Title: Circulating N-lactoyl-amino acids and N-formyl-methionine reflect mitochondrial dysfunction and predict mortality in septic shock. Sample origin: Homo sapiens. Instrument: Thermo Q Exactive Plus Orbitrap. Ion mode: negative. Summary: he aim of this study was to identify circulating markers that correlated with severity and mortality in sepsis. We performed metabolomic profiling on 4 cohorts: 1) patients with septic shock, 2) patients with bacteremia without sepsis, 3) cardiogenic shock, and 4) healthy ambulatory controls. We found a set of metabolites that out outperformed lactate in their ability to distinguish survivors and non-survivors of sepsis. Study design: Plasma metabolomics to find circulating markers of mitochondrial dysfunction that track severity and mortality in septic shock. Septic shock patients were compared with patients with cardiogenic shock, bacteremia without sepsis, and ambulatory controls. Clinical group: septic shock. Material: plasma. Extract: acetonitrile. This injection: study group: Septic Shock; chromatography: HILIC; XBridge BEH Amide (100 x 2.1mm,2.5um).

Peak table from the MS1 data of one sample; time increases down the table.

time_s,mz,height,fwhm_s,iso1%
89,225.070,1.6e5,8,-
89,491.044,1.3e5,7,-
89,427.234,1.1e5,8,-
90,271.228,1.0e6,9,18
90,243.197,4.5e5,13,-
90,218.013,4.0e5,12,-
90,149.097,3.0e5,6,-
90,259.119,2.9e5,6,-
90,94.030,2.5e5,7,-
90,99.045,2.4e5,14,-
90,122.025,1.7e5,20,-
90,371.208,1.6e5,7,-
90,312.016,1.4e5,5,-
90,894.619,1.4e5,6,-
90,341.161,1.2e5,13,-
90,99.009,7.6e4,9,-
91,421.224,7.4e5,6,39
91,150.049,5.0e5,7,-
91,182.991,4.5e5,9,-
91,175.113,2.5e5,5,-
91,222.992,2.2e5,8,-
91,287.150,2.1e5,12,-
91,987.575,1.9e5,6,-
91,826.596,1.6e5,6,-
91,223.109,1.4e5,5,-
91,383.208,1.3e5,10,-
91,265.181,1.2e5,6,-
92,239.166,1.1e6,7,17
92,573.241,9.8e5,12,43
92,157.087,7.7e5,7,-
92,823.561,4.6e5,8,33
92,195.030,4.4e5,9,-
92,838.561,4.2e5,7,47
92,180.067,3.5e5,9,-
92,426.298,3.4e5,7,-
92,236.105,3.1e5,6,-
92,136.017,2.1e5,10,-
92,851.594,1.9e5,6,-
92,750.544,1.8e5,6,-
92,359.171,1.6e5,12,-
92,431.208,1.6e5,8,-
92,93.400,1.5e5,5,-
92,187.098,1.1e5,13,-
92,113.061,9.4e4,14,-
93,110.036,1.1e6,7,-
93,762.508,7.8e5,6,42
93,157.102,7.3e5,7,-
93,149.048,7.2e5,6,-
93,151.053,5.7e5,6,-
93,231.076,5.0e5,7,-
93,152.986,4.6e5,8,-
93,216.063,4.5e5,7,-
93,340.188,3.8e5,6,-
93,452.314,3.7e5,8,-
93,764.522,3.6e5,6,-
93,191.002,3.5e5,7,-
93,203.108,3.2e5,6,-
93,134.025,3.2e5,8,-
93,127.028,2.9e5,7,-
93,191.108,2.8e5,10,-
93,825.578,2.5e5,7,-
93,814.560,2.5e5,7,56
93,748.529,2.5e5,6,-
93,240.075,2.4e5,8,-
93,171.054,1.9e5,5,-
93,96.033,1.8e5,7,-
93,173.072,1.8e5,7,-
93,139.007,1.7e5,6,-
93,181.124,1.6e5,10,-
93,171.012,1.6e5,7,-
93,165.043,1.5e5,7,-
93,220.976,1.3e5,9,-
93,93.005,1.1e5,6,-
93,338.173,1.1e5,5,-
93,93.065,1.0e5,5,-
94,799.561,8.0e5,7,37
94,137.077,7.7e5,9,-
94,164.035,4.7e5,15,-
94,766.540,4.6e5,7,54
94,738.509,4.0e5,5,-
94,385.169,3.8e5,7,-
94,429.301,2.9e5,5,-
94,284.223,2.6e5,5,-
94,827.595,1.8e5,8,-
94,740.524,1.6e5,5,-
94,115.004,1.6e5,6,-
94,195.034,1.4e5,6,-
94,309.171,1.3e5,12,-
94,225.125,1.2e5,6,-
94,197.046,1.2e5,8,-
94,247.155,1.1e5,7,-
95,232.119,1.0e6,6,-
95,279.614,8.4e5,6,38
95,155.108,7.4e5,6,-
95,148.973,4.6e5,6,-
95,445.191,4.2e5,6,-
95,146.082,3.6e5,5,-
95,801.576,3.5e5,7,-
95,742.539,3.3e5,6,50
95,714.509,3.3e5,3,-
